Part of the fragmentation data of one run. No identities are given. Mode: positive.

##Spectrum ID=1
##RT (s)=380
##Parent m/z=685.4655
peak|peak_mz|I
1|685.467|1.000
2|683.450|0.285
3|683.365|0.042
4|682.438|0.061
5|574.377|0.081
6|573.373|0.101
7|561.366|0.064
8|560.364|0.088
9|559.358|0.276
10|526.448|0.101
11|391.237|0.106
12|389.222|0.053
13|375.247|0.059
14|373.233|0.052
15|337.261|0.073
16|335.209|0.156
17|333.197|0.069
18|320.216|0.040
19|319.215|0.118
20|201.108|0.050
21|133.077|0.047
22|83.054|0.041
//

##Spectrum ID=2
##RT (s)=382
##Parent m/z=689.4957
peak|peak_mz|I
1|689.496|1.000
2|687.480|0.527
3|686.473|0.115
4|669.464|0.019
5|560.359|0.027
6|531.368|0.030
7|517.349|0.026
8|392.247|0.020
9|391.237|0.089
10|391.204|0.042
11|389.211|0.021
12|375.244|0.034
13|336.212|0.025
14|335.209|0.104
15|321.229|0.021
16|319.219|0.053
17|184.053|0.032
18|155.086|0.027
19|135.092|0.025
20|125.070|0.033
21|109.074|0.031
22|95.056|0.034
//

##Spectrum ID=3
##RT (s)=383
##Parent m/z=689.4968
peak|peak_mz|I
1|689.496|1.000
2|687.482|0.581
3|686.463|0.095
4|589.410|0.024
5|528.438|0.025
6|526.443|0.037
7|411.361|0.019
8|392.242|0.029
9|391.240|0.082
10|391.201|0.021
11|389.227|0.028
12|337.260|0.025
13|335.209|0.123
14|319.217|0.026
15|295.147|0.019
16|277.137|0.021
17|155.084|0.024
18|153.108|0.019
19|147.095|0.020
20|131.060|0.021
21|123.091|0.021
22|109.073|0.018
//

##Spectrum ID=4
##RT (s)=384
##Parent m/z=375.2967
peak|peak_mz|I
1|375.296|1.000
2|251.165|0.478
3|250.156|0.620
4|249.150|0.763
5|236.137|0.199
6|235.133|0.464
7|234.124|0.261
8|223.133|0.356
9|221.115|0.195
10|211.130|0.121
11|210.121|0.135
12|209.115|0.355
13|208.106|0.188
14|207.099|0.184
15|197.113|0.289
16|196.102|0.159
17|195.099|0.293
18|193.083|0.122
19|181.081|0.123
20|159.095|0.106
21|157.080|0.358
22|155.064|0.111
//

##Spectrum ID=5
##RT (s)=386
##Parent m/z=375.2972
peak|peak_mz|I
1|375.297|1.000
2|252.169|0.108
3|251.165|0.477
4|250.156|0.861
5|249.149|0.891
6|236.138|0.220
7|235.132|0.723
8|234.124|0.210
9|224.134|0.104
10|223.132|0.350
11|222.123|0.165
12|221.116|0.203
13|211.131|0.172
14|210.122|0.186
15|209.114|0.450
16|208.107|0.249
17|207.100|0.160
18|197.114|0.193
19|195.098|0.361
20|193.083|0.139
21|183.097|0.122
22|157.080|0.424
//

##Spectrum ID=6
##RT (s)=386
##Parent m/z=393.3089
peak|peak_mz|I
1|376.300|0.229
2|375.297|0.925
3|251.164|0.570
4|250.156|0.860
5|249.149|1.000
6|236.139|0.190
7|235.133|0.629
8|234.124|0.282
9|223.131|0.399
10|222.123|0.145
11|221.116|0.261
12|211.131|0.196
13|209.115|0.362
14|208.107|0.199
15|207.100|0.261
16|197.114|0.197
17|195.098|0.362
18|183.097|0.129
19|181.081|0.110
20|175.091|0.170
21|157.080|0.580
22|69.037|0.116
//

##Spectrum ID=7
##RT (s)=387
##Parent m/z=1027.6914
peak|peak_mz|I
1|1027.682|0.237
2|1025.684|0.226
3|1024.680|0.083
4|981.687|0.109
5|627.441|0.105
6|607.459|0.093
7|606.458|0.267
8|605.455|0.601
9|561.456|0.089
10|560.453|0.412
11|559.449|1.000
12|513.437|0.083
13|478.370|0.120
14|477.369|0.360
15|313.206|0.109
16|301.203|0.215
17|270.220|0.079
18|269.213|0.186
19|255.197|0.267
20|221.136|0.092
21|193.104|0.152
22|149.109|0.088
//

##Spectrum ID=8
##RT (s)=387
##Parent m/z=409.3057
peak|peak_mz|I
1|409.304|0.728
2|391.290|0.484
3|363.300|0.796
4|267.158|0.842
5|265.141|0.566
6|247.136|0.738
7|221.116|0.480
8|209.116|0.552
9|197.116|0.562
10|195.099|0.771
11|191.087|0.699
12|183.097|0.588
13|173.075|1.000
14|169.080|0.688
15|161.076|0.556
16|159.094|0.627
17|157.079|0.954
18|155.064|0.674
19|145.077|0.556
20|135.092|0.520
21|109.074|0.703
22|107.056|0.746
//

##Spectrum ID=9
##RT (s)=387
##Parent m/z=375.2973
peak|peak_mz|I
1|375.296|1.000
2|251.164|0.472
3|250.157|0.884
4|249.150|0.857
5|237.150|0.117
6|236.137|0.142
7|235.133|0.700
8|234.123|0.259
9|223.131|0.300
10|222.124|0.157
11|221.115|0.131
12|211.130|0.172
13|210.122|0.117
14|209.115|0.354
15|208.108|0.149
16|207.100|0.229
17|197.114|0.129
18|196.104|0.153
19|195.098|0.344
20|183.098|0.125
21|157.080|0.334
22|69.037|0.123
//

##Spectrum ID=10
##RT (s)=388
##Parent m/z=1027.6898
peak|peak_mz|I
1|1027.684|0.275
2|1025.673|0.317
3|1024.683|0.103
4|981.688|0.106
5|607.460|0.100
6|606.457|0.269
7|605.456|0.641
8|560.453|0.422
9|559.449|1.000
10|513.442|0.108
11|478.370|0.149
12|477.370|0.330
13|315.222|0.129
14|313.206|0.095
15|301.205|0.215
16|269.214|0.278
17|259.153|0.124
18|255.196|0.268
19|221.138|0.098
20|193.105|0.177
21|177.145|0.088
22|149.109|0.150
//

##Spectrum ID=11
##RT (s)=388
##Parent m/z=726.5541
peak|peak_mz|I
1|723.466|0.336
2|688.486|0.150
3|687.483|0.342
4|557.382|0.172
5|550.475|0.147
6|547.487|0.164
7|546.493|0.161
8|531.363|0.149
9|528.474|0.264
10|431.235|0.178
11|292.252|0.219
12|275.228|0.506
13|274.240|0.527
14|272.247|0.191
15|260.159|0.241
16|259.156|1.000
17|257.212|0.448
18|184.054|0.611
19|159.095|0.150
20|149.109|0.139
21|145.078|0.153
22|93.042|0.146
//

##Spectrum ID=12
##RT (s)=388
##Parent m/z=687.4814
peak|peak_mz|I
1|687.481|1.000
2|685.467|0.461
3|684.459|0.087
4|669.476|0.026
5|577.373|0.021
6|501.385|0.031
7|409.249|0.029
8|395.238|0.029
9|391.240|0.066
10|387.208|0.032
11|375.240|0.085
12|335.212|0.081
13|331.176|0.067
14|319.213|0.062
15|313.073|0.021
16|237.092|0.020
17|227.112|0.022
18|184.052|0.026
19|137.109|0.021
20|135.089|0.025
21|125.068|0.032
22|95.055|0.026
//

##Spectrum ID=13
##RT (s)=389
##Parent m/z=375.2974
peak|peak_mz|I
1|375.297|1.000
2|252.172|0.103
3|251.165|0.507
4|250.158|0.707
5|249.149|0.753
6|236.138|0.164
7|235.132|0.629
8|234.125|0.222
9|233.117|0.155
10|223.130|0.218
11|222.125|0.139
12|221.118|0.152
13|211.129|0.157
14|209.115|0.398
15|208.107|0.179
16|207.100|0.208
17|197.114|0.105
18|195.097|0.267
19|159.097|0.138
20|157.079|0.732
21|155.063|0.175
22|69.037|0.163
//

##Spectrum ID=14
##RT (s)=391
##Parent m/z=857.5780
peak|peak_mz|I
1|857.576|1.000
2|855.563|0.712
3|854.562|0.133
4|853.548|0.051
5|841.581|0.028
6|769.493|0.028
7|767.469|0.029
8|729.456|0.042
9|715.473|0.031
10|713.460|0.036
11|669.473|0.034
12|667.460|0.030
13|561.341|0.085
14|547.359|0.046
15|545.338|0.055
16|317.198|0.030
17|277.203|0.039
18|227.107|0.029
19|184.054|0.030
20|163.090|0.029
21|145.077|0.031
22|137.072|0.032
//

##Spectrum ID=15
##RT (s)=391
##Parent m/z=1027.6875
peak|peak_mz|I
1|1027.682|1.000
2|1025.676|0.706
3|1024.671|0.351
4|1023.683|0.243
5|929.597|0.138
6|927.583|0.113
7|873.581|0.115
8|871.566|0.179
9|869.583|0.117
10|855.561|0.152
11|645.447|0.131
12|606.461|0.167
13|605.455|0.476
14|596.450|0.136
15|560.452|0.363
16|559.448|0.693
17|478.369|0.131
18|477.370|0.202
19|317.200|0.138
20|255.198|0.169
21|193.103|0.168
22|111.053|0.111
//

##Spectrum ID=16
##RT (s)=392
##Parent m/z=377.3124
peak|peak_mz|I
1|377.312|0.926
2|253.179|0.131
3|252.172|0.081
4|251.165|0.121
5|250.155|0.076
6|249.151|0.055
7|237.148|0.082
8|225.149|0.054
9|211.130|0.054
10|197.115|0.099
11|195.097|0.054
12|183.098|0.058
13|171.096|0.095
14|169.078|0.053
15|159.094|0.637
16|158.083|0.153
17|157.079|1.000
18|149.110|0.135
19|142.055|0.056
20|121.075|0.094
21|95.056|0.067
22|81.039|0.074
//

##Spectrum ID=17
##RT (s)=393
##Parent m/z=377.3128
peak|peak_mz|I
1|377.313|0.553
2|375.298|0.047
3|253.179|0.063
4|252.171|0.075
5|251.164|0.081
6|237.149|0.084
7|225.148|0.052
8|211.130|0.051
9|197.114|0.062
10|183.099|0.056
11|171.096|0.074
12|160.099|0.059
13|159.095|0.513
14|158.082|0.094
15|157.079|1.000
16|155.064|0.079
17|149.110|0.078
18|142.055|0.049
19|121.076|0.078
20|107.057|0.081
21|93.041|0.058
22|83.053|0.048
//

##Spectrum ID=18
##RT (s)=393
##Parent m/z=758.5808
peak|peak_mz|I
1|756.530|0.162
2|755.538|0.175
3|579.517|0.168
4|578.513|0.361
5|561.502|0.238
6|560.502|0.502
7|542.492|0.139
8|310.263|0.130
9|293.243|0.147
10|292.253|0.622
11|287.266|0.157
12|286.262|1.000
13|280.250|0.203
14|276.227|0.131
15|275.224|0.728
16|274.240|0.341
17|268.250|0.130
18|257.213|0.277
19|247.229|0.122
20|184.054|0.356
21|145.078|0.115
22|119.060|0.143
//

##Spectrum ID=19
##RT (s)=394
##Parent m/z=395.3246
peak|peak_mz|I
1|377.314|0.493
2|253.181|0.414
3|251.165|0.898
4|223.130|0.478
5|213.147|0.444
6|211.131|1.000
7|209.114|0.380
8|199.130|0.652
9|197.114|0.528
10|195.098|0.383
11|185.112|0.375
12|183.097|0.486
13|171.096|0.311
14|169.080|0.356
15|159.095|0.492
16|157.080|0.890
17|155.063|0.382
18|145.078|0.319
19|109.074|0.372
20|83.055|0.343
21|81.039|0.326
22|69.037|0.543
//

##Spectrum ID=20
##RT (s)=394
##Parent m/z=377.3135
peak|peak_mz|I
1|377.313|0.655
2|375.296|0.048
3|253.181|0.094
4|252.174|0.117
5|251.166|0.069
6|237.149|0.066
7|225.148|0.053
8|223.131|0.060
9|211.131|0.081
10|197.112|0.087
11|183.096|0.079
12|171.096|0.102
13|160.098|0.074
14|159.096|0.558
15|158.082|0.100
16|157.079|1.000
17|149.108|0.084
18|142.055|0.065
19|121.076|0.054
20|107.058|0.064
21|95.057|0.052
22|83.055|0.045
//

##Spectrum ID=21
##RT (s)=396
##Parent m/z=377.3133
peak|peak_mz|I
1|377.312|0.494
2|253.178|0.099
3|252.171|0.152
4|251.164|0.090
5|237.148|0.077
6|211.131|0.086
7|199.128|0.062
8|197.114|0.128
9|195.097|0.055
10|185.112|0.045
11|183.097|0.090
12|171.098|0.085
13|160.099|0.076
14|159.096|0.483
15|158.083|0.140
16|157.079|1.000
17|149.111|0.138
18|143.061|0.066
19|142.055|0.076
20|109.074|0.051
21|107.058|0.064
22|83.055|0.055
//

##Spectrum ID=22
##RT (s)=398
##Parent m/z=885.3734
peak|peak_mz|I
1|885.373|1.000
2|883.590|0.123
3|882.581|0.041
4|881.573|0.039
5|809.333|0.061
6|808.330|0.201
7|807.326|0.357
8|769.299|0.060
9|768.296|0.299
10|767.290|0.504
11|729.276|0.077
12|690.246|0.139
13|689.246|0.340
14|650.218|0.118
15|649.212|0.242
16|571.166|0.075
17|495.132|0.099
18|455.097|0.065
19|377.047|0.072
20|120.064|0.061
21|119.059|0.598
22|91.024|0.083
//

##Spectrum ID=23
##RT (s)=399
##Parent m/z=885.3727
peak|peak_mz|I
1|885.372|1.000
2|883.589|0.175
3|882.572|0.039
4|809.328|0.065
5|808.326|0.237
6|807.325|0.379
7|769.295|0.080
8|768.296|0.316
9|767.294|0.543
10|729.276|0.073
11|690.248|0.145
12|689.244|0.362
13|650.217|0.094
14|649.213|0.269
15|611.198|0.045
16|571.164|0.093
17|495.130|0.098
18|455.099|0.069
19|377.050|0.098
20|120.063|0.082
21|119.059|0.779
22|91.025|0.111
//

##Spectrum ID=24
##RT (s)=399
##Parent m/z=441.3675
peak|peak_mz|I
1|441.366|1.000
2|439.351|0.185
3|423.359|0.056
4|381.342|0.036
5|288.227|0.050
6|287.225|0.182
7|235.156|0.046
8|233.175|0.068
9|215.160|0.040
10|191.161|0.070
11|189.145|0.062
12|187.130|0.032
13|163.125|0.031
14|159.095|0.033
15|149.109|0.036
16|149.072|0.072
17|137.108|0.082
18|135.093|0.084
19|133.077|0.033
20|123.090|0.038
21|109.073|0.045
22|95.056|0.055
//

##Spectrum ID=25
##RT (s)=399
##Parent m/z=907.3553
peak|peak_mz|I
1|907.355|1.000
2|905.609|0.053
3|905.555|0.045
4|904.605|0.043
5|903.612|0.043
6|872.617|0.014
7|871.592|0.024
8|855.595|0.015
9|837.596|0.019
10|747.457|0.012
11|613.488|0.023
12|507.358|0.012
13|493.346|0.023
14|491.330|0.017
15|478.354|0.016
16|477.359|0.022
17|351.246|0.020
18|279.219|0.018
19|277.203|0.032
20|273.174|0.012
21|261.207|0.018
22|109.074|0.012
//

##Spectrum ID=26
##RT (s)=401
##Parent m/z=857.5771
peak|peak_mz|I
1|857.580|1.000
2|855.566|0.865
3|854.577|0.220
4|853.587|0.102
5|811.566|0.105
6|809.566|0.074
7|730.475|0.072
8|729.456|0.098
9|713.470|0.104
10|703.442|0.104
11|697.469|0.069
12|667.457|0.072
13|561.338|0.071
14|545.343|0.103
15|505.384|0.067
16|277.202|0.108
17|275.188|0.065
18|259.159|0.076
19|227.112|0.093
20|184.054|0.166
21|153.103|0.064
22|149.109|0.070
//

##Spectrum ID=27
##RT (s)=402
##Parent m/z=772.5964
peak|peak_mz|I
1|593.529|0.199
2|592.528|0.403
3|575.524|0.208
4|574.520|0.487
5|556.506|0.193
6|310.264|0.173
7|301.282|0.274
8|300.279|1.000
9|293.255|0.140
10|292.253|0.530
11|282.267|0.155
12|280.251|0.219
13|276.228|0.144
14|275.226|0.632
15|274.242|0.363
16|258.215|0.089
17|257.214|0.284
18|247.230|0.141
19|245.212|0.103
20|184.054|0.135
21|145.078|0.155
22|135.093|0.097
//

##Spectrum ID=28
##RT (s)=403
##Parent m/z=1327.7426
peak|peak_mz|I
1|1327.740|1.000
2|1296.743|0.161
3|1295.746|0.453
4|1294.748|0.620
5|1263.742|0.153
6|1262.748|0.216
7|1261.748|0.292
8|1229.762|0.174
9|1228.747|0.180
10|1042.596|0.089
11|986.540|0.090
12|968.522|0.096
13|953.548|0.101
14|853.443|0.121
15|837.465|0.079
16|820.442|0.100
17|781.378|0.101
18|748.385|0.087
19|600.293|0.085
20|561.219|0.099
21|260.158|0.194
22|259.154|0.468
//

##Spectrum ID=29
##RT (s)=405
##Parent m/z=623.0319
peak|peak_mz|I
1|623.032|1.000
2|558.015|0.278
3|541.008|0.088
4|540.004|0.935
5|478.980|0.036
6|477.986|0.335
7|475.989|0.184
8|457.978|0.050
9|455.982|0.153
10|415.968|0.121
11|413.972|0.109
12|393.964|0.179
13|373.957|0.038
14|353.945|0.038
15|351.950|0.062
16|333.939|0.039
17|331.945|0.104
18|289.932|0.061
//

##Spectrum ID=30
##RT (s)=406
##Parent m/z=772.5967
peak|peak_mz|I
1|593.534|0.245
2|592.528|0.437
3|575.520|0.214
4|574.516|0.524
5|556.505|0.166
6|392.347|0.097
7|310.264|0.119
8|301.282|0.200
9|300.278|1.000
10|293.250|0.134
11|292.252|0.473
12|282.265|0.106
13|280.250|0.119
14|276.227|0.099
15|275.224|0.668
16|274.239|0.318
17|257.212|0.337
18|247.228|0.135
19|245.212|0.092
20|155.120|0.080
21|145.078|0.094
22|131.061|0.107
//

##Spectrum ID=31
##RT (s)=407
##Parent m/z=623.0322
peak|peak_mz|I
1|623.033|1.000
2|558.015|0.273
3|541.007|0.099
4|540.004|0.865
5|478.986|0.043
6|477.986|0.324
7|475.990|0.165
8|457.979|0.054
9|455.983|0.162
10|415.966|0.116
11|413.970|0.115
12|395.960|0.041
13|393.964|0.187
14|351.951|0.071
15|331.945|0.094
16|289.931|0.051
17|287.935|0.038
//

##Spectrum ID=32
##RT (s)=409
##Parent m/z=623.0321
peak|peak_mz|I
1|623.032|1.000
2|558.014|0.274
3|541.005|0.088
4|540.005|0.888
5|478.985|0.038
6|477.986|0.318
7|475.989|0.205
8|457.979|0.059
9|455.983|0.163
10|415.966|0.120
11|413.969|0.103
12|395.959|0.037
13|393.964|0.151
14|351.952|0.061
15|331.944|0.099
16|290.915|0.043
17|289.932|0.059
//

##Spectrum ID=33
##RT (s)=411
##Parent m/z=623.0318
peak|peak_mz|I
1|623.032|1.000
2|558.014|0.297
3|541.006|0.109
4|540.004|0.827
5|477.986|0.336
6|475.989|0.190
7|457.979|0.060
8|455.982|0.161
9|415.967|0.124
10|413.971|0.110
11|393.964|0.185
12|373.957|0.041
13|351.951|0.085
14|331.945|0.102
15|289.933|0.047
16|287.936|0.039
//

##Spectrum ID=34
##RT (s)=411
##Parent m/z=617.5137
peak|peak_mz|I
1|617.514|0.815
2|615.458|0.071
3|600.507|0.065
4|599.505|0.109
5|558.016|0.345
6|540.005|1.000
7|525.464|0.076
8|519.434|0.058
9|505.423|0.114
10|477.986|0.349
11|475.989|0.172
12|457.978|0.067
13|455.983|0.233
14|415.967|0.107
15|413.971|0.149
16|413.372|0.061
17|393.964|0.198
18|353.947|0.070
19|351.952|0.073
20|331.946|0.115
21|291.929|0.046
22|289.932|0.056
//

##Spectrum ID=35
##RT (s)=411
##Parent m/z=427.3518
peak|peak_mz|I
1|427.351|1.000
2|424.320|0.127
3|409.339|0.134
4|271.187|0.072
5|253.185|0.080
6|229.143|0.060
7|175.091|0.094
8|163.127|0.061
9|161.075|0.060
10|159.096|0.075
11|147.092|0.065
12|133.077|0.081
13|131.062|0.053
14|125.034|0.057
15|121.075|0.070
16|109.073|0.057
17|107.058|0.059
18|105.042|0.071
19|97.072|0.096
20|95.056|0.074
21|83.055|0.287
22|81.039|0.093
//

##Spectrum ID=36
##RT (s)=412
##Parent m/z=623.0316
peak|peak_mz|I
1|623.031|1.000
2|558.015|0.259
3|541.008|0.088
4|540.004|0.870
5|477.986|0.307
6|475.991|0.164
7|457.979|0.052
8|455.983|0.140
9|415.966|0.093
10|413.971|0.099
11|395.960|0.049
12|393.964|0.165
13|351.951|0.067
14|331.945|0.100
15|290.916|0.043
16|289.931|0.043
//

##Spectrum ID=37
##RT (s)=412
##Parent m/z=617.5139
peak|peak_mz|I
1|617.513|0.711
2|615.498|0.060
3|615.461|0.051
4|599.501|0.069
5|558.014|0.316
6|540.004|1.000
7|525.463|0.072
8|505.422|0.081
9|477.986|0.393
10|475.990|0.244
11|457.979|0.058
12|455.983|0.202
13|415.965|0.121
14|413.972|0.147
15|393.963|0.219
16|353.948|0.051
17|351.953|0.098
18|331.943|0.142
19|289.932|0.078
20|269.923|0.051
21|125.965|0.050
22|95.055|0.057
//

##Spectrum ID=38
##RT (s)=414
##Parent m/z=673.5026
peak|peak_mz|I
1|673.502|1.000
2|671.486|0.100
3|670.471|0.014
4|467.368|0.006
5|411.354|0.005
6|378.262|0.006
7|377.259|0.032
8|376.243|0.013
9|375.244|0.071
10|361.190|0.006
11|337.265|0.008
12|321.228|0.024
13|320.218|0.030
14|319.214|0.124
15|313.262|0.006
16|227.112|0.005
17|149.110|0.006
18|135.093|0.008
19|125.072|0.008
20|109.073|0.009
//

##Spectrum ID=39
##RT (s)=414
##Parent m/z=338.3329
peak|peak_mz|I
1|338.329|0.105
2|303.289|0.042
3|285.286|0.114
4|284.282|1.000
5|256.246|0.151
6|240.223|0.040
7|163.127|0.086
8|149.112|0.093
9|144.114|0.041
10|142.099|0.053
11|139.087|0.078
12|135.093|0.083
13|133.077|0.047
14|121.073|0.075
15|111.052|0.097
16|102.064|0.045
17|97.072|0.158
18|97.035|0.118
19|95.055|0.097
20|83.053|0.134
21|79.023|0.073
22|69.037|0.066
//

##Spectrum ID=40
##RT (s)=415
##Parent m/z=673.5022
peak|peak_mz|I
1|673.502|1.000
2|671.487|0.309
3|670.477|0.012
4|377.261|0.020
5|376.247|0.023
6|375.243|0.071
7|321.228|0.011
8|320.216|0.024
9|319.215|0.130
10|229.138|0.007
11|155.086|0.007
12|109.073|0.009
//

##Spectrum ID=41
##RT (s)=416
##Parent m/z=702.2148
peak|peak_mz|I
1|430.082|0.109
2|429.084|0.198
3|372.092|0.087
4|371.094|0.163
5|361.018|0.088
6|360.021|0.161
7|359.020|0.475
8|357.059|0.210
9|356.064|0.335
10|355.061|1.000
11|341.008|0.144
12|300.052|0.121
13|299.051|0.396
14|297.074|0.067
15|286.000|0.081
16|284.999|0.280
17|281.041|0.110
18|266.984|0.083
19|225.027|0.203
20|223.048|0.434
21|149.023|0.113
22|73.015|0.102
//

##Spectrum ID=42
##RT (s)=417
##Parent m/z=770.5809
peak|peak_mz|I
1|752.566|0.104
2|591.516|0.264
3|590.512|0.611
4|573.504|0.083
5|572.502|0.344
6|560.502|0.093
7|392.343|0.099
8|376.314|0.134
9|309.250|0.080
10|308.248|0.394
11|300.279|0.128
12|291.237|0.252
13|290.236|1.000
14|279.237|0.105
15|278.235|0.372
16|273.210|0.156
17|261.207|0.118
18|260.227|0.087
19|181.140|0.151
20|105.042|0.080
21|94.036|0.098
22|93.040|0.124
//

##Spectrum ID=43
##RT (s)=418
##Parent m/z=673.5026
peak|peak_mz|I
1|673.500|0.488
2|671.487|1.000
3|376.248|0.033
4|375.243|0.116
5|320.216|0.029
6|319.215|0.152
//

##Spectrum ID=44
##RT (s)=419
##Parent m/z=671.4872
peak|peak_mz|I
1|671.487|1.000
2|669.459|0.026
3|669.399|0.011
4|669.340|0.008
5|668.457|0.012
6|651.541|0.006
7|581.422|0.012
8|376.247|0.021
9|375.243|0.107
10|325.172|0.007
11|320.217|0.019
12|319.215|0.137
13|287.228|0.007
14|235.117|0.006
15|184.125|0.007
16|173.097|0.007
17|151.088|0.007
18|147.094|0.008
19|121.074|0.013
20|111.053|0.008
21|109.076|0.009
22|95.055|0.008
//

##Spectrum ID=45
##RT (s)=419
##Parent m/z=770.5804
peak|peak_mz|I
1|767.478|0.123
2|752.566|0.133
3|591.516|0.402
4|590.513|0.727
5|574.517|0.132
6|573.501|0.123
7|572.503|0.390
8|560.503|0.103
9|392.346|0.161
10|376.316|0.219
11|309.251|0.103
12|308.250|0.327
13|300.279|0.266
14|291.224|0.229
15|290.235|1.000
16|278.235|0.494
17|273.208|0.197
18|261.207|0.119
19|184.052|0.100
20|181.139|0.164
21|94.036|0.095
22|93.040|0.109
//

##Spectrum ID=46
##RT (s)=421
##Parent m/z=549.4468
peak|peak_mz|I
1|549.448|1.000
2|547.430|0.107
3|547.395|0.108
4|546.485|0.019
5|546.441|0.022
6|546.387|0.019
7|515.352|0.014
8|493.993|0.021
9|320.285|0.014
10|300.317|0.017
11|296.316|0.052
12|221.098|0.028
13|179.084|0.019
14|137.075|0.028
15|135.094|0.019
16|133.077|0.019
17|105.040|0.017
//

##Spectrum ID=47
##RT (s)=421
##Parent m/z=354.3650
peak|peak_mz|I
1|354.364|1.000
2|285.286|0.063
3|284.283|0.404
4|186.164|0.008
5|172.149|0.011
6|158.131|0.019
7|144.117|0.013
8|102.062|0.024
9|88.045|0.014
//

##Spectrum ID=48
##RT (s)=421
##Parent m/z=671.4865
peak|peak_mz|I
1|671.486|1.000
2|669.472|0.055
3|668.445|0.028
4|581.420|0.015
5|501.346|0.016
6|411.356|0.028
7|397.338|0.014
8|376.244|0.023
9|375.240|0.170
10|371.215|0.014
11|355.221|0.015
12|353.265|0.015
13|320.219|0.034
14|319.217|0.134
15|279.221|0.016
16|235.121|0.016
17|219.120|0.014
18|197.097|0.014
19|193.106|0.016
20|147.094|0.014
21|118.064|0.013
22|109.074|0.017
//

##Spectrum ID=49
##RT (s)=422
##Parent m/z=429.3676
peak|peak_mz|I
1|429.368|1.000
2|412.360|0.089
3|411.357|0.251
4|393.344|0.117
5|253.182|0.056
6|197.114|0.066
7|175.092|0.189
8|173.112|0.056
9|161.074|0.060
10|159.095|0.150
11|157.080|0.084
12|149.110|0.053
13|147.094|0.087
14|145.079|0.091
15|135.093|0.098
16|133.077|0.067
17|131.062|0.059
18|121.075|0.078
19|109.073|0.088
20|107.058|0.059
21|95.056|0.134
22|81.039|0.090
//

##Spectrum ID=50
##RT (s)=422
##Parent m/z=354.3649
peak|peak_mz|I
1|354.365|1.000
2|312.319|0.016
3|286.286|0.014
4|285.286|0.072
5|284.283|0.430
6|172.145|0.015
7|158.134|0.025
8|144.117|0.017
9|102.062|0.028
10|95.055|0.009
11|88.044|0.038
//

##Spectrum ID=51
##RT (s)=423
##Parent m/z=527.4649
peak|peak_mz|I
1|473.431|0.201
2|238.210|0.158
3|237.207|1.000
4|220.198|0.135
5|219.194|0.511
6|181.139|0.138
7|177.144|0.130
8|167.122|0.128
9|163.127|0.278
10|153.105|0.177
11|149.109|0.326
12|139.088|0.187
13|137.109|0.178
14|135.093|0.455
15|125.069|0.142
16|121.075|0.363
17|109.074|0.227
18|107.057|0.153
19|97.072|0.205
20|95.057|0.263
21|83.055|0.223
22|81.038|0.227
//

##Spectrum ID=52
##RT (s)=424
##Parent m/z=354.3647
peak|peak_mz|I
1|354.364|1.000
2|312.318|0.010
3|285.286|0.072
4|284.282|0.416
5|228.217|0.010
6|158.134|0.019
7|144.114|0.014
8|116.080|0.011
9|102.062|0.016
10|88.045|0.011
//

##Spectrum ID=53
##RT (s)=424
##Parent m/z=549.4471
peak|peak_mz|I
1|549.449|1.000
2|547.433|0.217
3|547.353|0.077
4|546.430|0.053
5|546.385|0.041
6|517.348|0.042
7|298.334|0.029
8|296.318|0.093
9|293.201|0.030
10|283.193|0.030
11|221.099|0.040
12|151.089|0.029
13|123.017|0.030
14|119.059|0.027
15|97.072|0.032
//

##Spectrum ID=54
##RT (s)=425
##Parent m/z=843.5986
peak|peak_mz|I
1|843.598|1.000
2|841.582|0.296
3|840.579|0.053
4|839.576|0.018
5|828.608|0.015
6|827.587|0.021
7|825.591|0.028
8|753.495|0.019
9|715.469|0.013
10|713.459|0.034
11|657.506|0.018
12|656.500|0.016
13|655.491|0.041
14|549.363|0.015
15|548.358|0.025
16|547.359|0.080
17|546.353|0.016
18|545.345|0.062
19|529.361|0.015
20|321.234|0.015
21|319.215|0.048
22|184.055|0.023
//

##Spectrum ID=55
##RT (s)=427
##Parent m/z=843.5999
peak|peak_mz|I
1|843.599|1.000
2|841.585|0.440
3|840.620|0.030
4|840.571|0.058
5|826.599|0.020
6|825.598|0.026
7|823.572|0.018
8|714.465|0.018
9|713.462|0.036
10|656.495|0.030
11|655.491|0.053
12|653.474|0.023
13|589.324|0.015
14|548.364|0.025
15|547.359|0.070
16|546.348|0.017
17|545.341|0.094
18|529.349|0.017
19|319.212|0.047
20|277.203|0.015
21|184.055|0.020
22|163.092|0.018
//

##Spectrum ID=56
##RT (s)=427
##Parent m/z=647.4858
peak|peak_mz|I
1|647.484|1.000
2|645.470|0.158
3|644.471|0.032
4|516.341|0.012
5|507.368|0.012
6|391.238|0.079
7|369.215|0.012
8|336.215|0.036
9|335.211|0.085
10|333.197|0.020
11|319.221|0.014
12|313.265|0.013
13|277.201|0.014
14|247.152|0.015
15|235.082|0.012
16|221.097|0.012
17|184.057|0.014
18|177.032|0.018
19|159.094|0.013
20|150.047|0.013
21|123.090|0.015
22|109.074|0.019
//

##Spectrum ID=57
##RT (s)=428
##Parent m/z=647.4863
peak|peak_mz|I
1|647.486|1.000
2|645.468|0.132
3|644.533|0.011
4|644.461|0.054
5|533.372|0.017
6|516.330|0.012
7|515.332|0.010
8|489.348|0.011
9|392.251|0.014
10|391.238|0.065
11|336.209|0.020
12|335.210|0.122
13|333.193|0.014
14|331.215|0.021
15|313.261|0.028
16|235.113|0.015
17|235.078|0.012
18|221.097|0.011
19|193.101|0.017
20|151.124|0.011
21|119.059|0.011
22|109.073|0.013
//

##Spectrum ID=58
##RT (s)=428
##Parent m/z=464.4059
peak|peak_mz|I
1|464.406|1.000
2|462.404|0.033
3|461.389|0.034
4|447.393|0.096
5|446.394|0.280
6|437.414|0.136
7|436.408|0.474
8|419.407|0.030
9|418.397|0.075
10|292.287|0.062
11|254.161|0.162
12|238.167|0.029
13|236.147|0.104
14|227.168|0.035
15|226.164|0.147
16|208.187|0.027
17|180.156|0.026
18|154.100|0.055
19|149.111|0.028
20|123.092|0.042
21|109.073|0.061
22|107.060|0.031
//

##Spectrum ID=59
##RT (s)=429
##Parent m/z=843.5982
peak|peak_mz|I
1|843.598|0.682
2|841.583|1.000
3|840.569|0.109
4|825.589|0.021
5|823.568|0.023
6|713.482|0.032
7|712.451|0.031
8|711.442|0.073
9|654.486|0.033
10|653.468|0.056
11|547.351|0.034
12|546.343|0.059
13|545.344|0.144
14|531.368|0.021
15|319.212|0.057
16|279.219|0.033
17|277.199|0.032
18|227.113|0.031
19|184.055|0.030
20|163.090|0.022
21|125.071|0.022
22|109.073|0.029
//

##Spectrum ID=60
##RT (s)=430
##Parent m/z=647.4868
peak|peak_mz|I
1|647.487|1.000
2|645.474|0.108
3|644.552|0.011
4|644.461|0.053
5|533.378|0.019
6|507.365|0.020
7|467.381|0.010
8|392.238|0.015
9|391.241|0.065
10|336.213|0.017
11|335.210|0.110
12|333.191|0.009
13|314.266|0.014
14|313.263|0.024
15|277.127|0.015
16|237.095|0.009
17|235.076|0.011
18|221.097|0.009
19|215.120|0.011
20|184.057|0.009
21|177.034|0.010
22|133.077|0.010
//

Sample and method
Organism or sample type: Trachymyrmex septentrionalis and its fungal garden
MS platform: impact HD
Sample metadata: material: fungus garden; latitude and longitude as deposited: 39.71 N, 74.66 W; chamber: top; extract: dichloromethane:methanol 2:1
Title: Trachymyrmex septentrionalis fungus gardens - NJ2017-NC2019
